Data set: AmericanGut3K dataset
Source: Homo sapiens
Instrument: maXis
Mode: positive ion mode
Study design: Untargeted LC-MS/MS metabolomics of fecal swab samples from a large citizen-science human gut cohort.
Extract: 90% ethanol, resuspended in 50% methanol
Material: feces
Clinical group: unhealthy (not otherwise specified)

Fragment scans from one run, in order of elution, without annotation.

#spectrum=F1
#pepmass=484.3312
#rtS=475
• 81.0693 / 33
• 89.0601 / 44
• 133.0863 / 27
• 144.0766 / 30
• 166.0891 / 40
• 177.1110 / 40
• 210.1130 / 30
• 267.2694 / 90
• 268.2655 / 27
• 311.2938 / 999
• 312.2977 / 174
• 313.2971 / 26
• 421.2460 / 21
• 481.2652 / 25

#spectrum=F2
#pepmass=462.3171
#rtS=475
• 89.0573 / 83
• 95.0813 / 68
• 97.1014 / 88
• 111.1179 / 46
• 133.0855 / 128
• 144.0779 / 47
• 166.0863 / 47
• 175.1048 / 47
• 177.1148 / 65
• 188.1038 / 54
• 210.1221 / 51
• 225.2682 / 53
• 227.1996 / 67
• 232.1320 / 43
• 239.1486 / 43
• 267.2689 / 196
• 268.2689 / 44
• 311.2941 / 999
• 312.2949 / 252
• 343.2382 / 44
• 419.0930 / 42
• 421.2292 / 43

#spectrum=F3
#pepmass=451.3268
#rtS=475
• 89.0572 / 228
• 109.0980 / 41
• 123.0691 / 40
• 131.0716 / 58
• 133.0849 / 246
• 134.0851 / 38
• 146.0954 / 77
• 155.0838 / 41
• 171.1354 / 97
• 177.1092 / 129
• 183.1774 / 47
• 184.1867 / 40
• 221.1375 / 66
• 227.1974 / 92
• 267.2651 / 46
• 298.2844 / 36
• 311.2950 / 999
• 312.2982 / 260
• 313.2976 / 46
• 318.1987 / 38
• 371.2266 / 39
• 449.2048 / 38

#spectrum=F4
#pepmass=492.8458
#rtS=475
• 89.0585 / 215
• 97.0985 / 69
• 102.0669 / 70
• 109.1012 / 39
• 124.0797 / 81
• 131.0705 / 34
• 133.0847 / 179
• 147.0439 / 27
• 157.1214 / 52
• 168.1048 / 32
• 177.1105 / 196
• 221.1340 / 52
• 227.2010 / 27
• 267.2687 / 65
• 297.2826 / 25
• 311.2304 / 39
• 311.2953 / 999
• 312.2975 / 190
• 321.2426 / 47
• 355.2465 / 29
• 431.7643 / 26
• 433.2921 / 26

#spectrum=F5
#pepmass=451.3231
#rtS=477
• 81.0721 / 43
• 85.0991 / 61
• 89.0604 / 103
• 95.0828 / 66
• 97.0985 / 69
• 99.1144 / 43
• 124.0776 / 47
• 124.1211 / 39
• 131.0673 / 63
• 133.0825 / 225
• 137.1383 / 45
• 147.1180 / 53
• 164.1023 / 40
• 177.1080 / 109
• 196.0840 / 41
• 221.1339 / 54
• 227.2024 / 95
• 267.2654 / 119
• 311.2953 / 999
• 312.2961 / 186
• 313.3008 / 53
• 415.7682 / 45

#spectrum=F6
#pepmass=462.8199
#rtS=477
• 85.0978 / 80
• 89.0587 / 66
• 97.0980 / 50
• 133.0888 / 142
• 165.0921 / 92
• 183.2118 / 61
• 205.1876 / 54
• 221.1321 / 78
• 254.1432 / 76
• 262.1138 / 54
• 267.2668 / 87
• 283.2601 / 999
• 284.2653 / 161
• 311.2495 / 123
• 311.2940 / 971
• 312.2960 / 139
• 313.2860 / 57
• 329.1893 / 80
• 339.2672 / 76
• 377.2304 / 54
• 378.2169 / 52
• 410.2398 / 52

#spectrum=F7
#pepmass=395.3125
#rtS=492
• 81.0723 / 66
• 97.1007 / 81
• 133.1020 / 79
• 147.1135 / 81
• 151.0783 / 66
• 151.1493 / 61
• 172.1144 / 54
• 175.1478 / 47
• 195.1301 / 69
• 201.1614 / 61
• 308.8497 / 47
• 384.6544 / 42
• 390.9335 / 47
• 392.9827 / 101
• 393.3250 / 81
• 395.3083 / 999

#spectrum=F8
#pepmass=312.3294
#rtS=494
• 95.0851 / 470
• 175.0298 / 705
• 201.1742 / 705
• 257.2074 / 881
• 258.7617 / 999
• 271.2759 / 734
• 310.3076 / 646

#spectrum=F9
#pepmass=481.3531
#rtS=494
• 87.0403 / 198
• 89.0292 / 62
• 109.1013 / 87
• 133.0843 / 57
• 186.1215 / 65
• 199.0949 / 73
• 214.0436 / 60
• 215.0965 / 97
• 254.1413 / 92
• 270.9355 / 97
• 303.2334 / 81
• 309.0643 / 81
• 311.2943 / 238
• 368.8084 / 65
• 461.3812 / 57
• 463.3925 / 70
• 479.2523 / 60
• 479.3415 / 203
• 481.3490 / 999

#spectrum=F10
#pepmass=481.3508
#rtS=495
• 81.0670 / 101
• 87.0437 / 174
• 157.1228 / 101
• 166.9386 / 142
• 227.1991 / 90
• 271.1425 / 87
• 283.2385 / 55
• 311.3092 / 110
• 347.1798 / 90
• 433.2138 / 96
• 437.1496 / 55
• 478.8289 / 58
• 481.3535 / 999

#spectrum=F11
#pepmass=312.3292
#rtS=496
• 135.1153 / 594
• 178.1750 / 864
• 181.0462 / 486
• 202.0790 / 837
• 210.8936 / 594
• 214.8669 / 999
• 238.8765 / 432
• 267.2300 / 594
• 286.3101 / 459
• 293.9219 / 621
• 310.3098 / 594

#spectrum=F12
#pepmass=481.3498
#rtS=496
• 87.0446 / 113
• 155.1455 / 69
• 283.2604 / 76
• 284.2728 / 49
• 312.3042 / 76
• 427.2303 / 61
• 449.2693 / 44
• 463.3810 / 56
• 479.2004 / 47
• 479.2509 / 93
• 481.3492 / 999

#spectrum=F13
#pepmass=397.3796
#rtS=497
• 85.1004 / 77
• 95.0841 / 149
• 110.1001 / 69
• 111.1184 / 91
• 118.0950 / 80
• 121.1013 / 168
• 133.0997 / 72
• 145.1007 / 165
• 147.1135 / 157
• 161.1348 / 165
• 162.1438 / 138
• 177.1703 / 72
• 181.1595 / 83
• 189.1621 / 72
• 201.1562 / 91
• 216.1806 / 77
• 217.1896 / 168
• 221.2247 / 94
• 229.1808 / 66
• 229.2133 / 83
• 246.8886 / 116
• 397.3823 / 999

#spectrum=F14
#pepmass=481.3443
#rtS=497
• 87.0451 / 999
• 97.1040 / 305
• 98.9822 / 390
• 99.0771 / 440
• 119.0855 / 406
• 130.0810 / 491
• 157.1213 / 491
• 199.1303 / 508
• 203.1280 / 390
• 228.1527 / 457
• 283.2625 / 678
• 358.9568 / 644
• 363.3181 / 339
• 397.3744 / 288
• 418.3657 / 627
• 478.4010 / 440
• 479.1978 / 373
• 479.3497 / 457
• 479.5293 / 356

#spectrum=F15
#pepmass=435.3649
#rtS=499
• 81.0700 / 66
• 87.0475 / 45
• 98.9826 / 999
• 99.0765 / 64
• 101.0564 / 74
• 116.9927 / 66
• 133.0815 / 60
• 161.0920 / 45
• 180.9779 / 36
• 197.0117 / 40
• 213.0052 / 125
• 220.1190 / 38
• 228.9995 / 96
• 235.2076 / 36
• 283.0872 / 51
• 311.2947 / 55
• 346.2114 / 42
• 357.7664 / 79
• 364.8596 / 57
• 402.3328 / 40
• 433.2355 / 42
• 433.2941 / 121

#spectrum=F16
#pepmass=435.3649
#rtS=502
• 86.1026 / 69
• 98.9825 / 999
• 116.9932 / 169
• 133.0871 / 66
• 172.1404 / 107
• 173.9999 / 59
• 186.2208 / 49
• 196.9808 / 61
• 197.0109 / 87
• 198.9904 / 156
• 199.1755 / 61
• 210.9913 / 66
• 230.0045 / 74
• 231.0029 / 77
• 255.2068 / 46
• 267.1707 / 49
• 268.1726 / 77
• 283.2610 / 69
• 303.1171 / 72
• 393.3075 / 49
• 394.3050 / 56
• 433.3143 / 130

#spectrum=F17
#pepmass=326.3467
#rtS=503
• 96.0860 / 93
• 104.0853 / 69
• 111.1154 / 55
• 149.0661 / 55
• 150.0173 / 80
• 187.1482 / 50
• 196.8665 / 44
• 218.8009 / 48
• 267.1410 / 40
• 284.2660 / 93
• 284.2940 / 999
• 285.3021 / 145
• 309.2411 / 36
• 320.8626 / 72
• 324.2718 / 34
• 324.3262 / 46

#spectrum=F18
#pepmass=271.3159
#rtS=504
• 85.1010 / 999
• 225.2204 / 692
• 243.1247 / 769

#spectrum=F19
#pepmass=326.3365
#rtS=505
• 84.0780 / 57
• 109.1018 / 32
• 123.1176 / 70
• 156.1383 / 33
• 186.2236 / 35
• 239.1454 / 27
• 256.2240 / 35
• 265.2442 / 37
• 266.2823 / 97
• 271.2670 / 32
• 282.2873 / 84
• 284.2293 / 40
• 284.2932 / 999
• 285.2959 / 383
• 324.3202 / 47
• 324.3385 / 35
• 326.3388 / 652

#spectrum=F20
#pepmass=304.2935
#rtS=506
• 92.0555 / 999
• 214.8685 / 913
• 229.1451 / 542
• 274.9276 / 885

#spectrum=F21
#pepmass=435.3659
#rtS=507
• 97.0991 / 66
• 98.9833 / 999
• 116.9936 / 59
• 133.1034 / 94
• 165.0793 / 96
• 182.9910 / 63
• 191.1036 / 42
• 193.1105 / 49
• 198.9904 / 70
• 212.9871 / 63
• 214.9865 / 113
• 229.0026 / 155
• 263.2751 / 47
• 267.1698 / 63
• 267.2246 / 45
• 295.3032 / 66
• 310.1200 / 42
• 366.1901 / 59
• 415.3487 / 45
• 433.3014 / 124
• 433.3702 / 89

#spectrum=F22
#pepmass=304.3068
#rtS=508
• 80.0511 / 896
• 141.0774 / 689
• 162.8999 / 792
• 288.1460 / 758
• 302.1324 / 586
• 302.3015 / 999

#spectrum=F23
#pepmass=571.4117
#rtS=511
• 81.0317 / 64
• 86.0957 / 40
• 101.0974 / 36
• 115.1117 / 237
• 117.0898 / 85
• 173.1506 / 170
• 175.1263 / 39
• 214.1571 / 154
• 215.1554 / 41
• 227.2001 / 187
• 231.1949 / 171
• 233.1755 / 55
• 275.1166 / 41
• 348.2725 / 39
• 367.2868 / 36
• 391.3951 / 36
• 410.0784 / 50
• 429.2788 / 37
• 545.3630 / 70
• 554.4495 / 38
• 569.4024 / 999
• 571.4113 / 217

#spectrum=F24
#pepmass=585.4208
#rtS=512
• 95.0834 / 101
• 97.1010 / 91
• 107.0822 / 85
• 116.0716 / 114
• 117.0908 / 173
• 215.1270 / 199
• 226.1141 / 118
• 227.2010 / 796
• 228.2037 / 124
• 229.1371 / 127
• 238.2219 / 101
• 243.1554 / 88
• 283.2617 / 134
• 311.2927 / 137
• 345.0039 / 95
• 376.2381 / 108
• 560.7357 / 88
• 578.1594 / 104
• 582.4025 / 999
• 582.9037 / 467
• 583.4166 / 264
• 583.8888 / 124

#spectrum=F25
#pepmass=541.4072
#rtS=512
• 87.0422 / 133
• 130.0839 / 47
• 151.0901 / 59
• 162.9281 / 76
• 172.1269 / 49
• 199.1310 / 305
• 223.0676 / 49
• 227.2005 / 57
• 254.2465 / 51
• 259.1546 / 51
• 281.1939 / 44
• 283.2620 / 254
• 312.2694 / 44
• 357.0606 / 47
• 391.0225 / 55
• 488.1981 / 80
• 523.3781 / 66
• 538.5012 / 49
• 538.5381 / 74
• 539.3810 / 74
• 539.4220 / 63
• 541.4057 / 999

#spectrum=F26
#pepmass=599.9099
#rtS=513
• 83.0842 / 45
• 86.1002 / 58
• 87.0426 / 105
• 95.0838 / 92
• 117.0887 / 88
• 123.1178 / 81
• 171.1381 / 70
• 176.1283 / 72
• 199.1296 / 76
• 203.1287 / 58
• 213.0096 / 47
• 227.1685 / 81
• 227.1999 / 999
• 228.2030 / 247
• 231.1930 / 56
• 233.1729 / 61
• 291.7810 / 45
• 299.1016 / 60
• 342.7446 / 54
• 345.2230 / 47
• 377.2051 / 52
• 597.4225 / 204

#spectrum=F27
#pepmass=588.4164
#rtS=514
• 102.1289 / 32
• 117.0890 / 44
• 133.0850 / 69
• 160.1136 / 30
• 177.1079 / 39
• 199.1647 / 62
• 200.1507 / 32
• 227.1994 / 999
• 228.2008 / 157
• 229.1382 / 41
• 229.2082 / 38
• 247.1544 / 42
• 252.7675 / 31
• 255.2254 / 41
• 267.1632 / 33
• 300.2041 / 33
• 345.2314 / 29
• 349.2562 / 30
• 558.0074 / 56
• 585.4324 / 379
• 585.9130 / 70
• 586.4384 / 195

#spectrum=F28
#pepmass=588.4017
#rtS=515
• 77.0600 / 29
• 83.0849 / 31
• 87.0423 / 35
• 89.0576 / 34
• 95.1085 / 50
• 118.0933 / 27
• 177.1156 / 42
• 183.1750 / 37
• 199.1658 / 57
• 225.0824 / 28
• 227.2009 / 999
• 228.2055 / 56
• 233.1815 / 31
• 277.1412 / 32
• 311.2987 / 38
• 318.9117 / 34
• 558.0140 / 31
• 585.4302 / 194
• 585.9072 / 115
• 586.0424 / 32
• 586.4050 / 43
• 586.4457 / 53

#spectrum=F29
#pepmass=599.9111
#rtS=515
• 87.0402 / 135
• 90.9716 / 42
• 115.1116 / 60
• 117.0789 / 42
• 157.1283 / 42
• 171.1370 / 66
• 173.1541 / 45
• 199.1662 / 86
• 214.1543 / 89
• 227.1993 / 999
• 228.2012 / 256
• 229.2001 / 42
• 244.0381 / 44
• 255.2341 / 128
• 283.2581 / 59
• 323.7124 / 46
• 367.2885 / 49
• 405.2379 / 41
• 433.3838 / 45
• 596.3992 / 49
• 597.4535 / 60
• 597.6104 / 61

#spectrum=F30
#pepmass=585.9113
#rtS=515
• 85.1013 / 40
• 89.0617 / 50
• 157.1283 / 31
• 175.1304 / 39
• 177.1117 / 34
• 199.1731 / 48
• 227.1993 / 999
• 228.2060 / 149
• 233.1739 / 68
• 255.2328 / 69
• 283.2609 / 37
• 311.1770 / 32
• 313.1976 / 30
• 345.2298 / 31
• 396.3724 / 31
• 527.5411 / 35
• 546.5132 / 36
• 558.0174 / 65
• 582.4087 / 47
• 582.8961 / 57
• 583.4185 / 31
• 585.9188 / 106

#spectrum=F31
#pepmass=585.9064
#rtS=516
• 95.0781 / 32
• 117.0886 / 78
• 170.0153 / 41
• 172.1186 / 33
• 199.1702 / 52
• 202.1504 / 31
• 210.8116 / 35
• 227.1995 / 999
• 228.2072 / 120
• 233.2348 / 32
• 250.1923 / 31
• 255.2269 / 52
• 291.2256 / 37
• 507.2764 / 31
• 558.0193 / 69
• 582.4114 / 39
• 582.4760 / 32
• 582.8678 / 54
• 583.3780 / 32
• 583.4267 / 72
• 583.9459 / 35
• 585.9084 / 233

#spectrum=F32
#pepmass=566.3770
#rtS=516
• 89.0591 / 132
• 117.0531 / 52
• 133.0848 / 90
• 177.1119 / 48
• 199.1690 / 73
• 227.1991 / 999
• 228.2026 / 158
• 229.2014 / 47
• 233.1735 / 57
• 255.2353 / 95
• 282.2787 / 107
• 299.2998 / 50
• 300.3149 / 43
• 309.2791 / 38
• 310.3123 / 169
• 311.3051 / 50
• 327.3297 / 35
• 415.2483 / 43
• 429.3506 / 38
• 548.5145 / 56
• 563.8881 / 59
• 566.3698 / 502

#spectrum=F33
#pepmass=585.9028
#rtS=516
• 81.0694 / 43
• 85.0968 / 43
• 117.0894 / 107
• 128.1128 / 48
• 133.0874 / 81
• 170.1157 / 44
• 177.1090 / 64
• 199.1313 / 63
• 199.1691 / 109
• 227.1989 / 999
• 228.2053 / 112
• 243.1622 / 48
• 271.2229 / 44
• 279.1874 / 43
• 299.7181 / 45
• 301.2105 / 49
• 345.3549 / 83
• 393.9591 / 51
• 400.2429 / 43
• 447.2817 / 65
• 582.9077 / 45
• 585.8997 / 150

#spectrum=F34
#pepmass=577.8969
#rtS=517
• 115.0728 / 53
• 117.0897 / 39
• 175.1352 / 57
• 178.1189 / 42
• 181.1564 / 60
• 199.1649 / 55
• 200.1755 / 36
• 227.1984 / 999
• 228.2047 / 213
• 255.2309 / 44
• 289.1663 / 45
• 289.2147 / 38
• 338.3017 / 38
• 339.3247 / 837
• 340.3312 / 228
• 372.2231 / 39
• 390.3507 / 42
• 520.4167 / 39
• 557.4448 / 74
• 559.4664 / 111
• 575.3817 / 98
• 575.4828 / 62

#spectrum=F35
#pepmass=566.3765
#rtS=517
• 77.0600 / 28
• 89.0613 / 44
• 117.0504 / 28
• 117.0897 / 114
• 135.0009 / 30
• 175.1316 / 72
• 199.1669 / 37
• 209.1349 / 33
• 227.2000 / 738
• 228.2018 / 209
• 255.2308 / 35
• 282.2761 / 90
• 283.2631 / 117
• 310.2704 / 30
• 310.3103 / 122
• 311.2931 / 44
• 327.3344 / 65
• 495.8623 / 38
• 510.3493 / 32
• 563.9048 / 65
• 564.3798 / 42
• 566.3712 / 999

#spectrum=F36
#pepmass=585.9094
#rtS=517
• 81.0312 / 101
• 102.0764 / 53
• 117.0905 / 78
• 171.1363 / 78
• 173.1553 / 47
• 175.0907 / 47
• 175.1365 / 58
• 183.1771 / 58
• 189.1418 / 50
• 199.1687 / 61
• 202.0612 / 53
• 227.2005 / 999
• 228.2073 / 67
• 230.1687 / 111
• 233.1747 / 64
• 255.2360 / 157
• 279.1714 / 71
• 283.2664 / 117
• 478.8791 / 52
• 582.3876 / 49
• 583.3927 / 53
• 585.9058 / 269

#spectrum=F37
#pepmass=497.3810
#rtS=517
• 97.0999 / 41
• 98.9855 / 108
• 121.1000 / 28
• 133.0539 / 48
• 160.0710 / 55
• 165.1314 / 43
• 169.2025 / 43
• 205.9622 / 38
• 213.1084 / 57
• 224.1283 / 39
• 271.1546 / 36
• 271.8068 / 31
• 311.6907 / 39
• 313.2919 / 29
• 315.0236 / 28
• 334.2595 / 32
• 457.3413 / 62
• 494.4550 / 50
• 494.5605 / 95
• 495.3767 / 43
• 495.5732 / 69
• 497.3831 / 999

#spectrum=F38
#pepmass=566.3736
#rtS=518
• 97.0998 / 20
• 117.0568 / 24
• 133.0824 / 20
• 149.1323 / 20
• 183.1744 / 50
• 199.1652 / 71
• 200.1746 / 20
• 227.1996 / 609
• 228.2033 / 33
• 255.2280 / 74
• 282.2757 / 23
• 283.2623 / 35
• 285.2451 / 20
• 299.3085 / 20
• 310.3169 / 56
• 311.3135 / 21
• 327.3390 / 44
• 496.4959 / 20
• 563.3906 / 25
• 563.8931 / 57
• 564.3986 / 75
• 566.3719 / 999

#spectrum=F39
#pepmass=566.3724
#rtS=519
• 81.0679 / 29
• 117.0890 / 51
• 171.1371 / 14
• 175.1145 / 16
• 175.1405 / 17
• 227.1974 / 330
• 228.2039 / 59
• 255.2340 / 25
• 281.2896 / 21
• 282.2822 / 44
• 283.2632 / 27
• 299.2969 / 17
• 310.3115 / 66
• 310.7087 / 15
• 311.2928 / 21
• 327.3389 / 39
• 401.4473 / 18
• 551.8013 / 16
• 563.8982 / 41
• 564.3499 / 28
• 564.3986 / 44
• 566.3738 / 999

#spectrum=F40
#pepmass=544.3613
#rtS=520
• 81.0298 / 52
• 95.0886 / 37
• 117.0895 / 54
• 135.0861 / 30
• 184.1792 / 53
• 185.1778 / 31
• 186.1248 / 46
• 204.0691 / 31
• 227.1982 / 731
• 228.2013 / 107
• 229.9798 / 31
• 255.2413 / 57
• 311.2949 / 57
• 351.2224 / 35
• 357.7243 / 37
• 435.4551 / 100
• 457.9152 / 54
• 502.9205 / 31
• 503.4794 / 33
• 530.2308 / 30
• 541.4073 / 39
• 544.3596 / 999

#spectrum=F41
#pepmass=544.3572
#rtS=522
• 87.0429 / 36
• 97.0638 / 33
• 123.1136 / 31
• 127.1107 / 34
• 133.0925 / 45
• 172.0331 / 37
• 173.1200 / 53
• 186.1194 / 36
• 187.1250 / 42
• 197.1160 / 34
• 227.0422 / 32
• 227.1977 / 231
• 228.2012 / 94
• 251.1775 / 32
• 274.9280 / 48
• 283.2560 / 34
• 330.2729 / 38
• 369.2334 / 36
• 382.3423 / 40
• 541.4341 / 38
• 542.3907 / 57
• 544.3596 / 999

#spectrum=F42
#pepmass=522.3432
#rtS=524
• 81.0289 / 130
• 89.0582 / 100
• 135.1129 / 58
• 137.1010 / 72
• 195.1705 / 58
• 223.9980 / 78
• 227.1987 / 186
• 228.2019 / 80
• 229.2045 / 55
• 239.1427 / 47
• 271.1291 / 61
• 283.2611 / 197
• 300.0582 / 53
• 371.2515 / 72
• 432.0086 / 50
• 461.3340 / 78
• 495.8239 / 53
• 503.3151 / 61
• 519.3268 / 58
• 519.8250 / 69
• 520.5820 / 78
• 522.3489 / 999

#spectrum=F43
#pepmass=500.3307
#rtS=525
• 87.0457 / 68
• 88.0426 / 130
• 89.0590 / 195
• 109.0999 / 78
• 117.0945 / 107
• 133.0921 / 91
• 171.1350 / 114
• 195.0974 / 81
• 217.1185 / 97
• 227.1997 / 840
• 228.1972 / 91
• 228.8400 / 58
• 319.3290 / 71
• 341.1879 / 78
• 397.2798 / 78
• 457.3367 / 52
• 458.3334 / 65
• 475.4052 / 159
• 476.4249 / 52
• 497.4122 / 78
• 498.2841 / 84
• 500.3290 / 999

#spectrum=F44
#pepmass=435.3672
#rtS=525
• 98.9532 / 29
• 98.9839 / 999
• 116.9921 / 23
• 135.0680 / 27
• 164.9793 / 52
• 179.1411 / 29
• 194.9946 / 127
• 197.0150 / 40
• 198.0096 / 33
• 210.9961 / 27
• 214.0033 / 28
• 214.9843 / 33
• 217.9875 / 27
• 229.0001 / 51
• 229.9989 / 23
• 267.0739 / 27
• 267.1684 / 47
• 268.0961 / 41
• 268.1737 / 27
• 283.2739 / 38
• 433.2957 / 110
• 433.3580 / 36

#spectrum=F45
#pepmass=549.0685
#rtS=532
• 108.0841 / 106
• 111.1150 / 51
• 115.1110 / 53
• 117.0899 / 999
• 118.0960 / 49
• 137.1041 / 104
• 146.1149 / 235
• 175.1333 / 242
• 213.1465 / 55
• 227.1999 / 91
• 231.2045 / 102
• 233.1743 / 319
• 251.1698 / 49
• 282.2796 / 67
• 291.2119 / 82
• 298.1015 / 53
• 311.2984 / 102
• 349.2512 / 58
• 350.2614 / 49
• 547.3358 / 78
• 547.4573 / 62
• 547.4894 / 51

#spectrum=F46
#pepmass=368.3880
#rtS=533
• 83.0861 / 66
• 93.0689 / 92
• 95.0829 / 56
• 109.1033 / 75
• 117.0880 / 94
• 176.1384 / 38
• 279.2616 / 49
• 281.0245 / 40
• 362.3106 / 73
• 364.0979 / 42
• 366.0812 / 63
• 366.3633 / 68
• 368.3850 / 999

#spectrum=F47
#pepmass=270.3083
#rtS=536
• 97.0977 / 780
• 131.0813 / 999
• 189.1109 / 562
• 228.0773 / 780

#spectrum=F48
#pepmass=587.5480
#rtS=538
• 87.0426 / 127
• 115.1081 / 135
• 117.0907 / 124
• 155.1793 / 72
• 171.1420 / 99
• 175.1327 / 265
• 190.1022 / 69
• 227.2027 / 135
• 233.1763 / 61
• 255.2305 / 83
• 259.2017 / 86
• 267.2824 / 75
• 278.2782 / 58
• 282.2802 / 61
• 283.2697 / 61
• 297.1715 / 69
• 550.5521 / 63
• 557.9991 / 75
• 585.3994 / 61
• 585.4677 / 182
• 586.0409 / 179
• 587.5536 / 999

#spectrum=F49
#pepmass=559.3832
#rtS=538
• 89.0453 / 379
• 101.0916 / 455
• 108.0870 / 734
• 115.0716 / 354
• 123.1145 / 556
• 124.0852 / 595
• 161.1187 / 379
• 175.1352 / 999
• 186.1201 / 531
• 203.1364 / 481
• 204.1511 / 405
• 215.1416 / 822
• 255.1604 / 544
• 279.2189 / 367
• 290.8148 / 354
• 310.3089 / 683
• 313.1968 / 443
• 373.2376 / 379
• 389.2536 / 354
• 411.3058 / 392
• 428.2700 / 531
• 557.3723 / 493

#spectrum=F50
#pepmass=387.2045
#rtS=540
• 113.1265 / 179
• 223.0480 / 154
• 243.1930 / 187
• 251.1999 / 162
• 283.1511 / 130
• 298.8011 / 179
• 328.1357 / 179
• 338.3491 / 284
• 339.3475 / 430
• 341.1930 / 284
• 385.2125 / 130
• 385.2596 / 999
• 385.2951 / 146
• 385.3537 / 154

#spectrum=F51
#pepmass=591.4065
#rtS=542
• 87.0423 / 264
• 135.1051 / 156
• 153.1046 / 104
• 180.9799 / 153
• 186.1226 / 101
• 214.1509 / 120
• 227.1985 / 441
• 228.1794 / 107
• 228.1946 / 144
• 255.2328 / 248
• 265.0211 / 98
• 293.2151 / 107
• 301.1899 / 98
• 310.3161 / 233
• 360.2054 / 175
• 429.2745 / 227
• 505.3224 / 120
• 532.2543 / 98
• 588.5479 / 999
• 589.3502 / 245
• 589.3965 / 224
• 589.5523 / 165

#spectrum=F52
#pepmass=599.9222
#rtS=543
• 87.0432 / 273
• 117.0933 / 279
• 123.0804 / 215
• 175.1328 / 308
• 178.1088 / 192
• 200.1174 / 203
• 225.0523 / 192
• 227.2010 / 941
• 252.0822 / 180
• 255.2330 / 999
• 256.2368 / 529
• 271.2411 / 168
• 284.7169 / 186
• 295.1602 / 192
• 302.2112 / 174
• 337.7381 / 232
• 441.2598 / 174
• 538.1800 / 285
• 579.5369 / 186
• 595.4034 / 192
• 597.4294 / 308
• 599.9262 / 569

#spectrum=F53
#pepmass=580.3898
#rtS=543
• 87.0427 / 95
• 99.0821 / 53
• 101.0565 / 80
• 176.1350 / 61
• 212.2117 / 53
• 227.1997 / 315
• 247.8288 / 53
• 255.2277 / 229
• 256.2309 / 95
• 273.1839 / 53
• 282.2807 / 123
• 283.2640 / 106
• 291.2257 / 80
• 314.3344 / 53
• 324.2878 / 121
• 371.2485 / 63
• 421.1476 / 56
• 432.3509 / 88
• 556.1229 / 55
• 577.4118 / 60
• 577.9094 / 101
• 580.3870 / 999

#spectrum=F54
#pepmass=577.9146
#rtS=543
• 81.0316 / 486
• 111.0817 / 394
• 117.0901 / 816
• 157.1026 / 953
• 175.1318 / 449
• 175.1529 / 394
• 186.1259 / 834
• 215.1485 / 999
• 227.1976 / 935
• 233.1752 / 733
• 240.8365 / 385
• 255.2281 / 623
• 256.0024 / 330
• 261.2068 / 330
• 273.1850 / 312
• 282.2795 / 586
• 324.2993 / 412
• 343.2554 / 431
• 575.3638 / 641
• 575.4074 / 852
• 576.3782 / 550
• 577.9103 / 477

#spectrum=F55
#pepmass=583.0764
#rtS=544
• 117.0899 / 97
• 175.1306 / 70
• 186.1250 / 51
• 227.1999 / 91
• 233.1730 / 53
• 246.1780 / 44
• 247.8309 / 39
• 255.2310 / 81
• 263.1463 / 37
• 271.2100 / 37
• 282.2862 / 40
• 300.2646 / 46
• 310.3143 / 48
• 438.2726 / 38
• 580.2604 / 74
• 580.3874 / 999
• 580.5717 / 45
• 580.7952 / 42
• 580.8906 / 751
• 581.2502 / 51
• 581.3870 / 380
• 581.5407 / 54

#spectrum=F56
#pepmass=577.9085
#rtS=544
• 109.1012 / 135
• 117.0901 / 999
• 135.1048 / 225
• 146.1097 / 120
• 157.1266 / 135
• 175.1331 / 297
• 186.1222 / 229
• 215.1460 / 128
• 227.1982 / 470
• 233.1693 / 349
• 234.1682 / 161
• 255.2316 / 357
• 256.2399 / 210
• 273.1850 / 143
• 292.2217 / 124
• 299.2986 / 135
• 313.1884 / 169
• 327.6644 / 176
• 337.2662 / 124
• 575.3745 / 338
• 575.4163 / 274
• 576.3841 / 210

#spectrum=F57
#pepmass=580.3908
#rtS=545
• 81.0307 / 47
• 89.0575 / 30
• 117.0925 / 43
• 175.1278 / 46
• 186.1110 / 28
• 227.2015 / 183
• 228.8164 / 27
• 244.1663 / 47
• 255.2325 / 71
• 263.2439 / 31
• 281.2962 / 50
• 282.2782 / 28
• 296.2627 / 31
• 302.2079 / 31
• 331.2345 / 31
• 399.8027 / 33
• 433.3352 / 30
• 544.4810 / 30
• 561.4966 / 31
• 577.8957 / 36
• 578.4019 / 42
• 580.3905 / 999

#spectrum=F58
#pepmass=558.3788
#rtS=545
• 81.0301 / 50
• 82.0732 / 50
• 87.0424 / 153
• 117.0882 / 131
• 124.0860 / 266
• 125.0899 / 85
• 161.0553 / 60
• 166.1615 / 54
• 195.1232 / 58
• 227.0665 / 54
• 227.1994 / 326
• 255.2309 / 344
• 264.2771 / 87
• 266.9925 / 64
• 281.2459 / 67
• 337.2162 / 75
• 415.4143 / 60
• 511.3953 / 73
• 547.3372 / 60
• 555.4474 / 77
• 556.3746 / 77
• 558.3752 / 999

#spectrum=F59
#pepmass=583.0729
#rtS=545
• 87.0448 / 39
• 101.0571 / 70
• 117.0900 / 103
• 175.1326 / 82
• 186.1202 / 119
• 215.1478 / 55
• 217.7734 / 57
• 227.2061 / 116
• 233.1709 / 77
• 255.2289 / 47
• 281.2867 / 42
• 282.2790 / 62
• 284.8200 / 40
• 297.2813 / 49
• 331.2207 / 50
• 389.2510 / 43
• 429.7900 / 40
• 458.8033 / 45
• 564.4802 / 41
• 580.3838 / 999
• 580.8906 / 696
• 581.3870 / 175

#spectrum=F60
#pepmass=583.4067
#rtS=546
• 81.0312 / 69
• 108.0832 / 45
• 117.0889 / 184
• 133.0852 / 45
• 137.0081 / 47
• 175.1314 / 57
• 215.1444 / 103
• 255.2299 / 45
• 264.1735 / 60
• 280.2649 / 77
• 283.1872 / 44
• 302.7179 / 79
• 311.2972 / 89
• 409.7595 / 50
• 559.6593 / 60
• 560.8940 / 57
• 563.5232 / 52
• 580.3873 / 999
• 580.5505 / 98
• 580.8889 / 759
• 581.4044 / 293
• 581.8881 / 52

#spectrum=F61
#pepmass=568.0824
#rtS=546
• 99.0817 / 24
• 117.0922 / 64
• 146.1106 / 36
• 175.1335 / 61
• 227.2005 / 32
• 233.1702 / 40
• 255.2293 / 23
• 281.2946 / 155
• 282.2789 / 999
• 283.2789 / 114
• 299.3048 / 223
• 300.3127 / 54
• 309.3248 / 110
• 310.3098 / 875
• 311.3140 / 164
• 312.3218 / 33
• 327.3373 / 190
• 328.3382 / 49
• 329.3403 / 22
• 565.5661 / 908
• 566.5067 / 21
• 566.5704 / 462

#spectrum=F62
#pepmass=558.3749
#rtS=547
• 81.0282 / 41
• 81.0684 / 46
• 87.0416 / 64
• 99.0792 / 34
• 117.0880 / 51
• 124.0840 / 187
• 125.0967 / 48
• 169.1933 / 41
• 178.1078 / 34
• 221.1300 / 42
• 227.1927 / 69
• 252.2578 / 48
• 282.2795 / 43
• 325.2315 / 39
• 371.0797 / 37
• 383.2416 / 36
• 458.2816 / 36
• 542.4888 / 68
• 543.4803 / 50
• 556.3477 / 36
• 556.3938 / 59
• 558.3738 / 999

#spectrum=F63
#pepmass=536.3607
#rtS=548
• 89.0520 / 91
• 102.0760 / 81
• 203.1262 / 91
• 225.0407 / 163
• 227.1972 / 272
• 255.1567 / 97
• 255.2317 / 181
• 267.1783 / 157
• 280.9836 / 106
• 281.2980 / 157
• 282.2779 / 999
• 283.2007 / 97
• 283.2800 / 214
• 299.3062 / 91
• 409.3807 / 81
• 499.6596 / 103
• 520.5853 / 81
• 522.5911 / 100
• 533.3335 / 184
• 533.3656 / 133
• 534.4522 / 91
• 536.3608 / 450
